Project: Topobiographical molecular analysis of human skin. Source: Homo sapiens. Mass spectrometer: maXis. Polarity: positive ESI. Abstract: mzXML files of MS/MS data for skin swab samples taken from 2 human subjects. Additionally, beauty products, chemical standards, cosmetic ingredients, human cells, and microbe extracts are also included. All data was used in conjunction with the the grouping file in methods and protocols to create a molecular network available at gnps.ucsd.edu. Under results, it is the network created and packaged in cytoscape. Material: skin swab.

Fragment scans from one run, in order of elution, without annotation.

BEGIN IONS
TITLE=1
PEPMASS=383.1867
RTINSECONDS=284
149.059 100
105.031 86
177.090 81
201.110 53
288.100 47
179.107 45
323.140 39
381.137 32
381.267 31
297.105 29
268.145 27
303.073 25
101.060 23
270.142 23
END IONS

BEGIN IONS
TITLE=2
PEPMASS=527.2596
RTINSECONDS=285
133.083 100
177.110 60
146.090 59
102.066 54
124.078 54
525.343 33
345.127 29
221.140 27
513.289 26
199.125 22
479.289 22
265.168 21
363.668 21
125.079 20
END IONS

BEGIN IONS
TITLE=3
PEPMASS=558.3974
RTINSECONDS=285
541.393 100
175.131 56
233.174 40
117.089 37
291.213 32
177.111 23
542.397 23
133.084 22
379.102 19
349.255 16
124.079 13
102.066 13
221.134 12
155.096 12
END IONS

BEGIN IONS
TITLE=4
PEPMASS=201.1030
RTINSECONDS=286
111.043 100
129.053 91
105.032 45
101.056 44
199.066 34
128.007 31
155.976 30
102.060 27
147.030 27
190.053 27
105.070 26
163.028 25
130.059 24
185.013 23
END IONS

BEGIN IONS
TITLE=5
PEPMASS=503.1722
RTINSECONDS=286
342.119 100
379.102 24
361.094 20
105.032 16
201.112 15
177.108 12
133.086 12
343.124 12
257.065 10
177.089 9
168.106 9
146.094 9
345.127 9
243.150 8
END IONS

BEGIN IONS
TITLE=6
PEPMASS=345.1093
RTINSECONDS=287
163.073 100
105.031 48
164.078 19
177.092 8
106.040 8
201.110 8
165.078 6
273.186 6
100.990 5
322.112 5
119.001 5
111.042 5
254.245 4
240.228 4
END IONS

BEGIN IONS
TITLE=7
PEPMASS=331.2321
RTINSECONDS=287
149.058 100
295.225 72
277.213 62
105.032 45
211.132 28
296.226 22
185.117 21
121.100 19
150.060 18
147.119 18
193.120 16
157.119 14
167.106 13
219.140 11
END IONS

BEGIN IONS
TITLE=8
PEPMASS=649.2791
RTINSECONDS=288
155.069 100
133.084 80
177.110 79
124.078 49
221.135 45
146.092 39
155.097 38
102.066 38
337.103 33
199.124 32
243.149 27
217.102 25
168.105 21
265.162 20
END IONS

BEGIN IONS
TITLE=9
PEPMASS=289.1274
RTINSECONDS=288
106.088 100
201.106 71
266.128 69
141.086 64
137.124 62
287.296 62
129.042 57
171.098 57
182.135 55
167.064 52
190.995 52
254.212 52
147.110 50
218.086 50
END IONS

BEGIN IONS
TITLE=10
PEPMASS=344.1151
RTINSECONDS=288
163.074 100
105.032 32
164.075 12
106.037 6
177.093 5
251.081 5
155.069 5
240.230 4
250.101 4
327.211 4
273.059 3
END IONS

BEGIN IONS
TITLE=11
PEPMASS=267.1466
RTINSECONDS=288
177.089 100
105.033 34
178.093 12
265.094 11
205.159 6
109.098 6
110.058 6
247.051 6
121.098 6
135.073 6
202.059 6
190.021 6
145.122 5
212.975 5
END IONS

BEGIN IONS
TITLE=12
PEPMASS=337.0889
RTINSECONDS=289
335.217 100
334.299 11
335.293 9
131.084 9
267.032 9
224.102 8
256.964 7
105.035 7
111.084 7
252.092 7
229.935 7
250.139 7
313.056 7
171.136 6
END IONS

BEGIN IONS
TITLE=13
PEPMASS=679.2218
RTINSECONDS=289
365.133 100
177.110 65
133.084 63
124.079 45
146.092 38
337.102 36
221.137 29
199.124 27
155.098 23
102.066 22
366.136 19
338.106 18
168.105 15
243.149 15
END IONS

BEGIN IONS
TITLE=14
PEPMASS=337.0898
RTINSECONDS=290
335.217 100
335.295 26
334.297 21
295.031 14
293.214 10
314.051 8
316.284 8
130.076 7
296.041 7
103.075 7
304.122 7
317.290 7
141.129 7
243.092 7
END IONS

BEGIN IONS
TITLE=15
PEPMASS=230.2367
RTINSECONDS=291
212.234 100
197.009 46
105.034 31
209.059 31
144.044 30
143.108 28
211.111 28
123.115 25
160.996 25
175.149 25
177.104 25
184.169 24
197.082 24
213.141 24
END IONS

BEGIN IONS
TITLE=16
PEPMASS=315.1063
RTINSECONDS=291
149.058 100
105.032 33
177.089 19
313.163 15
150.061 9
209.122 5
280.263 5
175.117 5
297.207 4
296.292 4
298.198 4
123.118 4
277.146 4
131.083 3
END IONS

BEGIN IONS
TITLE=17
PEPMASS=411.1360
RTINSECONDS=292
217.082 100
218.084 32
409.180 19
177.088 17
347.111 9
223.079 7
105.033 7
305.053 6
281.055 6
160.989 5
399.079 5
303.104 5
379.253 4
395.200 4
END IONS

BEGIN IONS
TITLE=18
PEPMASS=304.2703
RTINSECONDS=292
286.272 100
268.261 84
287.274 28
269.264 19
250.249 17
285.277 13
238.246 11
105.032 10
252.233 9
251.234 8
256.263 8
171.095 7
183.169 7
275.036 7
END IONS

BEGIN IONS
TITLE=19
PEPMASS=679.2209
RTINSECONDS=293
365.134 100
337.102 60
366.136 31
133.085 31
146.092 31
177.111 25
221.138 20
102.066 17
117.088 17
168.105 15
155.098 13
338.104 13
199.125 11
188.104 10
END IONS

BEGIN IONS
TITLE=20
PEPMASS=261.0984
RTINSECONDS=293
105.031 100
217.986 43
111.118 40
249.143 40
259.120 38
171.102 37
144.101 33
135.117 32
192.004 32
241.106 32
259.094 32
127.107 30
END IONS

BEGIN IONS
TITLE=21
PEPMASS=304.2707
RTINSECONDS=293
286.271 100
268.260 73
287.276 60
269.266 42
256.261 39
145.120 29
250.246 25
251.230 25
105.032 23
237.104 23
238.247 23
177.173 22
177.035 21
120.062 20
END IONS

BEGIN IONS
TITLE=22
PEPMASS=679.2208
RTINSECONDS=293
365.134 100
337.103 74
133.083 49
177.109 28
366.137 27
221.136 26
146.092 21
124.080 19
199.122 16
243.149 13
117.089 13
168.103 13
190.121 11
161.115 10
END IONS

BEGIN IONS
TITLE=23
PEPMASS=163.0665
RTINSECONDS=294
105.032 100
123.045 12
123.968 7
145.098 7
102.941 6
106.039 6
161.097 6
104.909 6
98.968 6
121.103 6
END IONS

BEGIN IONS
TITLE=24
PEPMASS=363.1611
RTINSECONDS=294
163.073 100
164.077 68
105.032 34
243.098 15
106.033 12
241.139 12
241.101 11
197.005 9
242.139 8
361.234 7
361.119 7
165.080 7
361.197 6
128.082 6
END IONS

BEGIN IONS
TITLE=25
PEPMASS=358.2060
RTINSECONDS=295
163.074 100
105.032 48
103.074 23
164.076 11
161.116 10
141.088 8
201.110 7
341.194 6
104.077 4
106.036 3
END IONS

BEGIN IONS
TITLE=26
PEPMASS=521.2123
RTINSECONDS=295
124.080 100
487.282 85
519.313 66
177.109 58
273.165 54
507.494 48
415.233 46
177.087 42
287.185 37
146.092 34
133.087 33
401.215 33
467.298 33
366.159 31
END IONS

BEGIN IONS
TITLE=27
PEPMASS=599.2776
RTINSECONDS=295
133.085 100
177.112 83
124.078 62
199.123 53
221.135 53
146.089 52
102.065 44
365.130 39
190.120 32
188.104 27
168.106 23
265.164 23
131.071 23
233.788 21
END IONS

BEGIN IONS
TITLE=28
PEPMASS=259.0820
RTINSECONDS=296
257.244 100
217.081 74
177.089 61
179.001 34
105.033 33
223.141 26
149.132 24
168.155 24
154.092 22
159.138 22
113.067 21
207.138 21
111.049 20
160.989 20
END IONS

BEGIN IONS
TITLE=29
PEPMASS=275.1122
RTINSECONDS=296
257.239 100
199.049 62
255.084 62
178.129 60
177.096 55
218.189 55
240.869 55
166.092 53
258.151 53
273.149 51
105.032 49
161.095 49
163.148 49
164.147 49
END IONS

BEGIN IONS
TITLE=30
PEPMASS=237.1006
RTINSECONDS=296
115.074 100
177.089 86
105.032 41
163.073 32
116.075 10
178.092 10
223.082 7
204.053 6
109.101 6
211.206 6
219.100 6
193.197 5
118.029 5
125.096 5
END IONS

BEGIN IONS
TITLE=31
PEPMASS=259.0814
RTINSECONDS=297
217.080 100
106.037 82
211.202 77
257.245 65
96.051 47
150.134 46
103.048 44
126.999 44
218.088 44
198.026 42
107.085 40
141.020 40
160.989 40
131.103 39
END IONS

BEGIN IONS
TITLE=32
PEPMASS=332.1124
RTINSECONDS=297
149.058 100
105.033 22
315.122 13
150.062 10
294.276 6
244.079 5
330.298 4
294.011 4
312.294 3
265.076 3
316.116 3
317.206 3
274.242 3
330.181 3
END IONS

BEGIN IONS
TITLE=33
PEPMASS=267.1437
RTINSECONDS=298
209.110 100
155.029 93
149.132 80
109.096 64
265.134 64
265.183 54
105.033 46
245.090 44
177.087 43
221.088 43
137.130 41
157.098 41
250.133 41
178.992 39
END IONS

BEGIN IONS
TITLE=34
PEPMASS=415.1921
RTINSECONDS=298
119.084 100
135.079 24
197.006 16
269.037 14
218.084 13
263.123 11
321.163 11
401.214 11
133.069 11
286.142 10
213.170 9
258.100 9
230.079 9
253.148 9
END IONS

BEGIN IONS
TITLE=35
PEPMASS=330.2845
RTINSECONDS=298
294.277 100
149.058 87
105.031 34
312.289 22
211.204 21
150.060 16
264.263 16
313.294 11
295.277 11
262.245 8
274.248 7
197.004 7
277.257 7
279.226 6
END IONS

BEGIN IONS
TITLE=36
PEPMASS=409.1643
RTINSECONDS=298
217.081 100
223.076 24
257.069 14
218.083 14
251.047 13
178.997 10
311.119 10
407.190 10
347.115 8
196.057 8
185.120 7
224.127 7
218.133 7
232.076 7
END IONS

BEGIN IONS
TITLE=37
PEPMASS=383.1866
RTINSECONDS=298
163.074 100
105.032 47
177.088 20
288.099 19
164.078 17
106.037 10
154.171 9
340.090 9
291.025 8
347.247 8
373.089 8
229.076 8
366.220 8
107.036 8
END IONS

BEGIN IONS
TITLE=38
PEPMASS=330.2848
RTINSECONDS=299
149.057 100
294.277 95
105.032 44
295.281 33
150.061 24
264.264 12
312.289 11
106.063 9
177.090 8
221.109 8
163.075 7
311.222 7
259.161 7
217.068 7
END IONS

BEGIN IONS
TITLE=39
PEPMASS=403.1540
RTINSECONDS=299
201.111 100
401.215 44
129.054 28
202.114 18
329.160 18
163.073 16
286.197 16
111.043 15
183.100 15
105.032 11
255.156 11
101.057 9
311.145 8
147.064 7
END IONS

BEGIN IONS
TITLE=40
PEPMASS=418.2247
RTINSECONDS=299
401.216 100
201.110 39
402.218 21
329.157 15
111.043 9
101.057 6
129.053 6
202.114 5
183.099 4
330.160 4
403.222 4
255.156 4
217.081 3
311.147 3
END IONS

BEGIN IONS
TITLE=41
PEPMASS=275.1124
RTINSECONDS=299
167.069 100
115.050 99
168.076 85
153.055 59
257.246 56
105.029 43
217.036 33
153.087 32
228.075 32
130.072 31
152.046 31
169.085 31
142.073 29
187.013 29
END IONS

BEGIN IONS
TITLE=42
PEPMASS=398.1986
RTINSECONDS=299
201.110 100
163.073 81
129.052 41
329.159 18
105.032 17
111.042 14
183.099 12
255.156 11
383.201 9
273.167 9
101.058 8
311.149 8
259.149 5
147.065 5
END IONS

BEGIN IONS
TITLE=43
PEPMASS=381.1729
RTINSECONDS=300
163.074 100
105.032 58
177.087 8
185.114 7
259.150 7
164.077 6
129.052 6
234.134 5
275.092 5
287.115 5
363.183 5
232.055 5
256.206 5
286.122 5
END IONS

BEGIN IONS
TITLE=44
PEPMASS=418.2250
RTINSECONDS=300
401.215 100
201.110 34
329.158 20
402.217 17
202.112 11
111.042 11
129.051 8
225.144 8
217.081 8
311.147 7
403.220 5
330.157 5
183.099 4
273.164 4
END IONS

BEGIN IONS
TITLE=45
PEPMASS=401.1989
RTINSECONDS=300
201.111 100
129.054 28
163.074 27
399.235 21
183.100 16
111.042 14
329.157 13
105.033 12
147.064 10
255.157 9
164.074 9
273.164 8
101.059 7
259.156 7
END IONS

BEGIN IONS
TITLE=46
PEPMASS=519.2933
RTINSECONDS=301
429.246 100
215.125 60
415.231 46
301.198 43
501.303 34
430.246 32
502.308 28
287.185 27
447.252 23
111.042 22
129.052 20
431.247 18
233.136 17
416.236 17
END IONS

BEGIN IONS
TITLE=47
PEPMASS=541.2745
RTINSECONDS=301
133.084 100
539.361 59
199.123 54
177.111 51
155.101 40
168.104 36
124.080 36
538.246 33
479.291 32
243.151 31
498.498 30
201.109 28
539.232 28
250.916 25
END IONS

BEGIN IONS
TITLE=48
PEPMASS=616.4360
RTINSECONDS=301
599.436 100
117.090 71
175.131 70
133.084 65
233.172 49
177.110 48
291.214 43
600.437 36
199.123 28
168.105 24
221.135 23
146.092 19
349.251 16
212.132 15
END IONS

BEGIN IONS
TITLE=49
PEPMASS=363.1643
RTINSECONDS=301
177.087 100
105.032 97
164.076 85
163.074 84
275.102 48
169.084 37
241.143 36
243.095 35
321.112 27
106.034 24
149.020 22
291.117 19
361.229 19
273.163 18
END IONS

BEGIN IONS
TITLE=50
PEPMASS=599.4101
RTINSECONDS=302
175.130 100
117.089 80
233.173 70
133.084 47
124.079 36
291.215 34
365.137 22
166.089 20
177.110 20
221.136 20
102.066 19
115.073 14
118.092 14
155.098 14
END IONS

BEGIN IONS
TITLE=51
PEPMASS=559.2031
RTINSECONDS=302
365.132 100
133.082 90
146.090 78
124.078 62
168.107 49
199.125 48
102.065 42
190.117 42
111.045 39
265.160 39
177.109 36
221.137 36
261.106 35
93.062 30
END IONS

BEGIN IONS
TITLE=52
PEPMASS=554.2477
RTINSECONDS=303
105.032 100
177.088 60
133.083 60
537.246 48
124.078 42
201.110 42
168.102 42
359.123 39
537.327 34
199.124 33
360.131 31
265.169 28
175.094 26
337.101 26
END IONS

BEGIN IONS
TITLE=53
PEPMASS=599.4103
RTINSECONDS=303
175.131 100
117.090 51
233.173 49
291.214 31
133.083 19
350.260 15
177.111 12
265.165 11
221.136 11
190.116 11
115.072 10
234.178 10
365.133 9
102.065 8
END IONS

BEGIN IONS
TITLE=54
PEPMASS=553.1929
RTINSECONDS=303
105.032 100
111.042 68
101.059 53
123.043 38
146.092 38
359.116 28
131.064 26
177.093 26
133.085 26
129.052 24
233.150 24
265.160 23
155.098 23
263.788 23
END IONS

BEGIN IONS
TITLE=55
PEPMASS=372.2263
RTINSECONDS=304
356.210 100
357.215 21
340.180 14
155.103 10
235.122 9
328.193 9
313.166 6
341.180 6
251.150 6
358.217 5
105.030 4
236.128 4
284.142 4
207.098 4
END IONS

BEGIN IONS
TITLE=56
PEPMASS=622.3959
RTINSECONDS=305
133.084 100
177.109 80
124.078 63
146.094 49
102.067 40
219.118 39
199.123 35
190.118 33
221.138 31
155.098 27
212.134 27
117.090 19
273.166 18
353.212 18
END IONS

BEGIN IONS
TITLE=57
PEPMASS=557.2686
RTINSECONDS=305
555.238 100
365.132 42
221.135 34
133.085 33
124.080 26
177.109 24
146.094 20
168.107 20
117.091 16
177.086 16
232.125 15
243.148 15
105.069 14
175.093 14
END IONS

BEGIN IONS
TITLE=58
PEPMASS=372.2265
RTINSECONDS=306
356.210 100
340.180 18
357.212 16
341.184 13
328.191 11
274.084 6
284.141 6
235.124 5
251.155 4
311.149 4
105.033 4
329.195 4
358.215 4
370.293 4
END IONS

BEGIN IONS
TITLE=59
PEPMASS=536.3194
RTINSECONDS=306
501.302 100
415.229 40
502.307 40
519.315 26
215.125 21
101.058 20
111.042 17
429.252 15
133.086 13
168.106 12
173.129 11
177.110 10
212.132 10
221.131 10
END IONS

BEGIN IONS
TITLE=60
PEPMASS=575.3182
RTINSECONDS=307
177.109 100
133.084 77
337.099 49
387.235 47
365.132 45
124.078 44
227.127 42
539.315 36
146.091 29
557.329 26
199.124 23
415.233 22
221.137 21
97.098 20
END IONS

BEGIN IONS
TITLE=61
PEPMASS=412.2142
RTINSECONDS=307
177.089 100
217.083 24
105.032 21
178.091 20
218.086 12
273.168 11
201.109 9
347.116 7
195.104 6
123.042 6
106.038 5
274.172 5
149.135 4
395.199 4
END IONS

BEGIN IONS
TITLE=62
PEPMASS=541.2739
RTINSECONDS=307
133.084 100
177.108 60
124.080 59
221.135 47
146.092 43
155.095 38
518.994 38
349.050 34
197.010 32
365.048 31
199.124 29
489.490 26
243.154 25
185.783 24
END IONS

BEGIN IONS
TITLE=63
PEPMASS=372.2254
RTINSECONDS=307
356.210 100
357.211 25
274.090 14
341.178 13
105.032 11
149.061 11
340.181 11
267.052 9
266.147 9
235.116 8
329.197 8
354.232 8
119.083 8
208.113 8
END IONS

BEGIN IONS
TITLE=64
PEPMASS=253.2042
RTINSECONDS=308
141.089 100
197.152 75
169.122 43
135.116 42
127.072 37
142.092 26
191.177 24
198.151 22
209.184 18
153.126 17
163.073 17
105.031 13
113.057 12
197.006 12
END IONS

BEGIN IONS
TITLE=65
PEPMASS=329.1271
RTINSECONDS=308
191.178 100
149.057 74
275.078 63
257.069 44
268.264 41
297.240 36
135.115 30
153.126 25
265.118 25
107.082 18
201.108 17
101.056 16
185.010 16
121.100 16
END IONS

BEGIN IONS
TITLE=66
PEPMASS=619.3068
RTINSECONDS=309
401.214 100
601.320 95
201.111 94
273.168 56
602.324 41
111.043 39
473.272 22
129.053 21
402.218 21
101.058 18
529.262 17
202.113 13
133.085 12
603.323 11
END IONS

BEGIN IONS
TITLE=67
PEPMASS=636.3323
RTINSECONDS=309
601.319 100
201.110 76
401.214 66
111.042 48
273.167 45
602.324 37
619.330 29
402.219 23
473.272 21
129.053 20
529.263 15
101.058 13
133.084 12
177.109 11
END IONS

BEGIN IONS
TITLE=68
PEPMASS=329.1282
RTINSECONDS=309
191.178 100
135.116 22
149.058 21
209.188 16
268.260 13
153.124 11
297.241 10
107.085 7
275.074 7
121.099 6
105.033 6
109.100 6
151.145 5
124.094 4
END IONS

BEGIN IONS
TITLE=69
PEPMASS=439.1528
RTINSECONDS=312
172.029 100
179.046 100
218.098 91
340.152 88
189.164 81
201.045 78
311.170 78
422.182 78
253.018 75
297.241 75
236.093 72
201.115 69
224.042 69
128.082 66
END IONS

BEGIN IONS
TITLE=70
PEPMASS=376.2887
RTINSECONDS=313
191.178 100
135.114 84
151.096 84
153.126 68
133.084 33
107.084 29
209.189 25
192.180 19
109.100 16
121.100 15
149.131 13
342.268 10
151.145 10
105.068 9
END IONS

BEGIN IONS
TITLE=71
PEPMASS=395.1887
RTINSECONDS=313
177.089 100
273.167 16
105.032 15
178.092 14
201.108 13
377.192 7
111.040 5
183.099 4
123.040 4
274.168 4
195.100 4
299.138 4
106.038 4
END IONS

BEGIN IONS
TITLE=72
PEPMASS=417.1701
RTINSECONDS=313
401.215 100
402.219 18
177.088 12
111.043 6
191.177 5
END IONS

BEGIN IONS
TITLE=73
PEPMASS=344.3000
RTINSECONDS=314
308.292 100
163.073 65
105.031 29
278.282 21
309.296 17
225.220 14
326.302 11
164.077 10
226.084 6
276.260 6
327.309 6
95.085 4
306.277 4
107.038 4
END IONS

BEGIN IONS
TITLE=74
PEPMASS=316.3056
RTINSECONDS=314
149.057 100
105.031 69
226.083 67
275.079 25
227.089 25
235.094 23
228.084 22
150.059 21
217.079 19
257.071 19
157.023 18
160.994 14
181.050 14
174.101 14
END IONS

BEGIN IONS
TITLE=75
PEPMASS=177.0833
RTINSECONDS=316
105.033 100
123.042 20
106.035 10
END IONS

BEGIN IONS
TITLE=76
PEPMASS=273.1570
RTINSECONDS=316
111.042 100
129.053 95
201.109 95
183.100 26
101.058 19
130.056 15
147.065 10
119.085 10
102.065 8
202.112 8
137.097 6
115.054 6
112.046 6
156.110 6
END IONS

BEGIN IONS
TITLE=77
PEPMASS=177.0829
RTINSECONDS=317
105.032 100
123.043 30
106.036 8
129.020 8
END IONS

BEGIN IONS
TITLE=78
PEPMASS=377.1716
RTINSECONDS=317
191.178 100
177.088 49
135.115 36
105.032 23
253.213 19
157.121 16
273.169 15
192.181 14
119.081 14
209.188 13
149.135 11
121.102 11
201.110 10
136.118 9
END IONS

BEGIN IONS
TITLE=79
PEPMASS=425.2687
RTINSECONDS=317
423.195 100
177.087 16
277.209 13
195.131 12
318.117 12
328.152 11
349.106 11
343.195 11
135.087 10
257.245 10
166.089 10
240.150 10
330.678 10
379.069 10
END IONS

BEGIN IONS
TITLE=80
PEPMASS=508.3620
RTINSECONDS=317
195.120 100
191.177 77
151.095 48
283.174 40
201.111 27
202.114 24
177.110 22
417.210 21
345.224 20
196.119 17
373.184 16
341.265 15
135.115 14
107.084 14
END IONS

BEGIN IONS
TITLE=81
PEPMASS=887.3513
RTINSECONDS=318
883.418 100
212.137 72
168.101 63
866.394 60
884.431 52
855.508 49
155.098 48
883.493 48
357.822 43
578.870 43
242.061 42
417.175 42
180.114 40
243.157 40
END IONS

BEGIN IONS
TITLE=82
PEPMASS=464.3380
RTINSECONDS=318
239.147 100
191.176 60
195.121 49
135.113 24
133.083 18
209.193 18
240.149 16
107.084 14
149.128 12
121.101 11
151.095 10
196.125 10
227.160 9
105.068 8
END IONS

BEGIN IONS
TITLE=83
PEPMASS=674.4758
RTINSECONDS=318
365.134 100
233.174 81
291.216 70
221.133 66
175.132 64
133.084 60
657.478 59
265.163 56
658.480 54
337.102 49
177.110 47
117.089 44
155.099 35
102.068 34
END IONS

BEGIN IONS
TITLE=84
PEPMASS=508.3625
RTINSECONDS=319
191.177 100
195.120 88
283.171 54
151.094 39
135.115 35
133.083 16
284.179 16
192.178 13
107.085 12
239.146 11
177.110 11
119.081 10
341.268 10
505.343 9
END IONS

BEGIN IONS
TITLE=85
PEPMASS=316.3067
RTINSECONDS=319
149.058 100
105.031 36
177.089 12
255.227 11
226.081 9
178.094 5
228.080 5
275.077 4
193.089 4
235.087 4
219.076 4
226.060 4
257.071 4
229.084 4
END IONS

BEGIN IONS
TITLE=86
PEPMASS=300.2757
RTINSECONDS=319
282.277 100
283.281 17
177.090 13
252.264 10
264.266 7
105.031 4
109.100 4
257.244 3
265.263 3
285.273 3
END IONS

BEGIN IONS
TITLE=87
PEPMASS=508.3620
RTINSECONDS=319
191.177 100
283.173 70
239.146 67
195.123 46
133.085 37
151.095 30
135.116 23
192.181 22
177.109 20
121.098 17
155.097 16
119.086 15
240.145 15
107.084 13
END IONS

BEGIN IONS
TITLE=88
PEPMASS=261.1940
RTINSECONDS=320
185.151 100
186.154 19
117.090 11
241.097 10
243.225 8
215.020 7
139.105 7
163.138 7
235.068 7
118.087 6
259.094 6
END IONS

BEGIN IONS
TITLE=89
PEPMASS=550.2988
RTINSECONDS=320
401.215 100
315.178 97
273.167 89
115.074 65
515.282 46
473.271 37
402.217 31
533.294 26
111.042 24
316.181 18
101.057 16
201.108 15
191.177 14
177.111 13
END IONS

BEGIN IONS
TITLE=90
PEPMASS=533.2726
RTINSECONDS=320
315.179 100
115.074 70
273.168 67
401.214 65
111.042 22
402.218 21
101.058 20
515.284 20
473.269 19
316.180 18
274.170 18
133.084 12
516.290 11
201.109 10
END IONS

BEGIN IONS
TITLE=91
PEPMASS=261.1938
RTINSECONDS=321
185.152 100
186.153 18
145.121 14
259.093 9
183.139 8
113.055 8
159.080 8
173.134 8
197.012 7
259.168 7
154.085 7
160.895 7
172.118 7
173.935 7
END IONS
